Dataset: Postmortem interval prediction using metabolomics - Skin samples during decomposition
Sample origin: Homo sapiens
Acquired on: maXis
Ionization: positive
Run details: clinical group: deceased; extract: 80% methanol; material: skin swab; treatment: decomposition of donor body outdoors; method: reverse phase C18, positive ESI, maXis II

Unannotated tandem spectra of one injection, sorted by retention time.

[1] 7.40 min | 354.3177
131.0844:917 201.1232:786 222.0509:753 225.0421:900 240.0604:606 243.1289:720 247.1280:999 275.0445:622 314.2923:835 315.2844:900 331.2556:737 331.3242:900 333.2796:524 335.0785:557 336.0417:311 337.1508:982

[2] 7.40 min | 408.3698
133.0808:231 137.1312:195 163.0942:260 195.1231:747 207.0495:175 213.1629:333 235.1371:264 253.0172:240 283.1961:207 295.2444:175 347.2424:191 347.2988:325 369.2587:231 391.3384:999 393.2085:175 393.3654:211 406.3420:211 408.3752:179

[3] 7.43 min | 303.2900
89.0152:305 89.0605:90 107.0721:999 108.0667:128 145.0908:343 152.8880:198 167.0184:62 167.1297:66 197.2169:104 231.1587:121 261.0628:87 287.1927:132 303.2886:114

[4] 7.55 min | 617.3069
157.1234:120 181.1231:128 289.0971:102 295.1123:104 315.0964:360 324.1898:164 337.1048:373 389.1596:102 431.1379:135 431.2190:126 484.3425:149 561.2502:319 581.3546:131 597.3983:124 614.4718:120 615.3344:133 615.4238:245 617.3053:999

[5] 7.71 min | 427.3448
99.0256:711 121.0557:556 153.0824:886 161.0993:443 170.0988:597 174.0614:669 175.1398:546 177.1585:453 185.0971:494 216.1474:659 235.1875:618 269.1225:669 273.2170:443 323.2821:566 365.3168:999 381.2834:742 393.4070:546 412.3630:432

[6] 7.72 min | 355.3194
105.0319:224 123.0951:237 139.1143:181 148.0926:202 179.1459:220 181.1347:172 191.0986:181 207.1671:246 224.2179:271 253.2945:164 309.3302:164 313.2809:202 314.2800:164 319.3040:478 323.6879:228 331.2930:345 333.3184:177 355.3233:999

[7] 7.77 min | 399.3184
93.0742:253 97.0807:447 109.0996:616 115.0565:323 154.1736:303 225.0785:263 229.1939:239 267.2579:214 272.1441:234 335.2058:268 335.3338:244 352.3687:239 381.2941:189 382.3485:239 383.3371:224 397.3650:253 397.4396:268 399.3166:999

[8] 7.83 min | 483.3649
95.0879:360 96.0868:285 97.0994:967 123.1222:301 125.0988:285 129.0551:333 137.1259:279 189.0971:295 189.1164:290 221.2306:279 228.1290:397 267.1411:311 309.2482:279 340.2403:413 445.3866:365 463.3694:311 481.3049:999 481.3329:977

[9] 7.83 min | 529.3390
133.0706:359 161.0653:364 177.0194:320 185.0122:267 219.0881:262 233.0493:291 245.1169:466 245.1409:286 251.0559:999 251.1280:291 269.0219:529 269.0578:946 325.1342:572 339.3041:553 381.1908:383 413.2456:373 526.3160:335 527.3912:432

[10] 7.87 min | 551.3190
139.1511:44 143.1115:46 191.1050:78 195.1680:35 211.0916:48 233.1805:40 253.0683:39 253.1403:35 271.0748:52 271.2244:52 321.0941:55 449.2425:58 495.2134:38 495.2679:60 496.2592:35 515.3070:39 549.3621:177 551.3134:999

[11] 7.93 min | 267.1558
128.0421:189 185.1503:310 207.1381:999

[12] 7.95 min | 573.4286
95.0812:100 97.1007:150 147.1152:118 152.1098:92 166.9907:116 173.1411:92 203.1097:96 207.1361:151 209.0064:122 243.1299:94 257.2296:100 261.0976:100 365.1386:167 443.3582:116 460.3360:106 530.3964:88 571.4247:181 573.4271:999

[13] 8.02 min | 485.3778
101.0680:602 167.0507:446 167.1165:782 171.0273:999 173.0847:759 187.1352:518 210.1192:566 211.0555:446 219.1845:470 227.1547:409 325.1851:470 326.2847:650 363.3095:470 404.2097:482 443.2802:626 445.3536:421 470.9447:421 482.3611:674

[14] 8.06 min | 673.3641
163.0716:363 173.1012:197 195.0642:259 199.0200:153 237.1704:158 277.0702:175 323.1495:180 401.2224:197 407.1968:385 408.1390:153 443.3280:199 451.3397:153 453.1703:166 509.2624:352 543.2303:202 583.3008:300 618.3184:197 673.3643:999

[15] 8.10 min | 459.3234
109.1001:13 119.0895:14 122.1055:10 123.0727:11 141.0940:14 151.1532:10 167.1012:12 211.1313:15 219.1429:16 253.1820:14 399.3190:12 421.4201:12 422.3484:12 429.2309:15 429.2785:18 444.2852:13 457.3722:14 459.3215:999

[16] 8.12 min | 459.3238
91.0550:82 102.0652:78 109.1044:94 118.0828:76 175.1517:87 205.1752:82 223.1134:83 247.1969:83 411.3516:86 439.3408:205 440.3226:108 440.3633:110 441.3340:100 456.3645:94 457.2145:94 457.3045:108 457.3677:353 459.3297:999

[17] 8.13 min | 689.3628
117.0910:382 157.1276:252 175.1331:305 195.0237:266 206.0971:232 231.1612:206 233.1800:498 289.1613:226 303.0513:226 331.7442:289 344.3107:193 468.2686:219 479.2515:275 480.2759:199 497.2792:322 564.3341:226 687.4828:411 689.3663:999

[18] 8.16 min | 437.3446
119.1111:127 161.1314:143 181.1260:117 184.0732:120 235.1249:135 339.2623:109 369.2666:151 379.9219:166 380.4562:130 417.3227:135 418.3835:190 419.2651:107 419.3141:164 419.3634:172 420.3952:125 421.3723:185 435.2413:140 437.3465:999

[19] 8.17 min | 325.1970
139.1122:255 173.1220:168 187.1745:145 263.1805:203 267.2710:106 285.2793:81 286.3004:129 303.2262:210 307.2432:132 323.2553:135 325.1949:999

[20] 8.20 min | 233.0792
95.0903:171 115.1098:57 233.0770:999

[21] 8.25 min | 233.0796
92.1677:999 161.3688:999

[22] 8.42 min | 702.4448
177.0153:471 223.0183:385 239.0231:207 249.0031:999 250.0034:223 251.0072:321 267.0195:416 294.9986:903 297.0250:307 313.0234:499 369.0723:516 425.1465:452 481.2121:325 482.2143:203 537.2811:276 611.3074:512 611.3482:536 613.3618:242

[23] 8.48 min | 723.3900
117.0878:36 177.0579:30 264.1247:31 319.1385:39 321.1236:49 321.2174:31 363.1503:32 465.2150:45 481.1073:49 499.1079:36 555.1608:44 555.1986:88 611.2677:59 612.2903:36 667.3290:167 668.3326:43 721.4169:140 723.3925:999

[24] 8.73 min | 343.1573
105.0312:146 114.9665:50 162.9675:221 163.0783:999 164.0811:155 207.8661:50 297.1252:50 312.1614:50 341.0535:119 341.2504:108 341.2863:69

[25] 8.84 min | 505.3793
141.0850:216 177.1300:270 181.1515:261 195.0972:252 202.1621:193 204.1005:203 209.1086:252 237.1542:230 249.1423:176 262.1227:211 276.1996:184 278.2019:265 280.2478:180 297.2899:207 372.1234:207 445.3946:216 503.2953:162 505.3718:999

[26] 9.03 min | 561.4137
151.1495:100 175.1073:79 181.0786:93 187.1504:133 216.1482:56 235.1256:60 250.2513:81 259.1111:108 339.1590:116 349.2832:85 369.2554:81 428.3459:54 523.4322:70 544.4844:73 545.5043:108 547.3779:116 559.3950:112 561.4138:999

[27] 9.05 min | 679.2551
177.1174:134 185.1357:112 211.1204:105 337.1079:570 338.0899:116 365.0454:125 365.0787:230 365.1315:999 366.1084:165 366.1453:163 367.1407:119 399.2441:121 411.3764:114 495.2384:101 663.4246:147 663.4563:181 677.4412:123 677.4855:127

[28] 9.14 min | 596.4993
105.8699:247 109.0595:157 117.0622:205 139.0807:197 155.1474:159 159.1121:159 170.0944:173 177.1071:151 195.0853:194 195.1087:236 200.1533:178 201.1450:202 260.1757:165 277.1324:170 295.1913:999 296.1900:205 411.3513:340 579.4349:205

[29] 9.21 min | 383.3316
93.0706:321 110.8830:64 116.1306:64 133.0945:127 143.9819:64 175.1205:191 183.0410:166 187.1476:145 191.1816:282 215.1500:131 247.2033:127 247.2278:173 248.2412:152 298.2660:134 320.8670:64 321.3221:113 365.3072:113 383.3364:999

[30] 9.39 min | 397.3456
95.0815:604 145.0777:527 160.1228:648 178.1682:494 201.1255:472 213.0587:527 247.2423:505 270.1111:549 275.2288:582 290.2893:659 337.0627:483 353.3024:538 377.2125:637 379.3318:648 395.1367:450 395.3112:494 395.3430:999 395.3769:659

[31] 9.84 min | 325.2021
174.9942:105 251.8169:82 261.8932:188 272.2838:44 279.9071:48 280.7822:41 280.9053:57 298.0678:87 300.2318:41 313.2668:41 325.2015:999

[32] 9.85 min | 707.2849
195.1394:41 233.1546:61 295.2677:43 365.0513:57 365.1402:999 366.1471:123 367.1477:128 395.3018:41 412.2945:53
